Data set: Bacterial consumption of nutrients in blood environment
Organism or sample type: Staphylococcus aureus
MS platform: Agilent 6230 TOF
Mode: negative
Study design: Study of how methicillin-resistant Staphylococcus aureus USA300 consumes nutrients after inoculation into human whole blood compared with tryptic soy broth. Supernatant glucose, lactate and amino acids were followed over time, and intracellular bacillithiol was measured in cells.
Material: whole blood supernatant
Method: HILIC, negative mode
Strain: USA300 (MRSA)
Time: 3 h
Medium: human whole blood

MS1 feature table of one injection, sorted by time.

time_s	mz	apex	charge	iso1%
115	867.087	2.8e4	-	-
115	785.084	7.7e3	-	-
115	1085.024	7.3e3	-	-
116	508.999	2.8e4	-	-
116	442.089	2.2e4	-	-
116	628.956	1.5e4	-	-
116	392.903	1.5e4	-	-
116	530.980	1.3e4	-	-
116	435.167	1.2e4	-	-
116	747.128	1.0e4	-	-
116	486.048	9.4e3	-	-
116	241.008	7.6e3	-	-
117	451.186	3.4e4	-	-
117	348.944	1.5e4	-	-
117	350.966	1.4e4	-	-
117	482.061	1.1e4	-	-
117	611.879	9.1e3	-	-
117	351.055	7.9e3	-	-
118	414.851	3.6e4	-	-
118	288.999	3.5e4	-	-
118	523.186	3.3e4	-	-
118	406.075	3.3e4	-	-
118	488.876	3.2e4	-	-
118	242.054	2.8e4	-	-
118	230.992	2.5e4	-	-
118	416.860	2.4e4	-	-
118	421.143	2.2e4	-	-
118	396.851	2.1e4	-	-
118	378.854	2.0e4	-	-
118	381.111	2.0e4	-	-
118	414.090	1.9e4	-	-
118	621.163	1.8e4	-	-
118	287.999	1.7e4	-	-
118	246.993	1.7e4	-	-
118	891.385	1.6e4	1	46
118	394.852	1.3e4	-	-
118	504.052	1.3e4	-	-
118	565.154	1.1e4	-	-
118	567.099	1.1e4	-	-
118	166.995	1.1e4	-	-
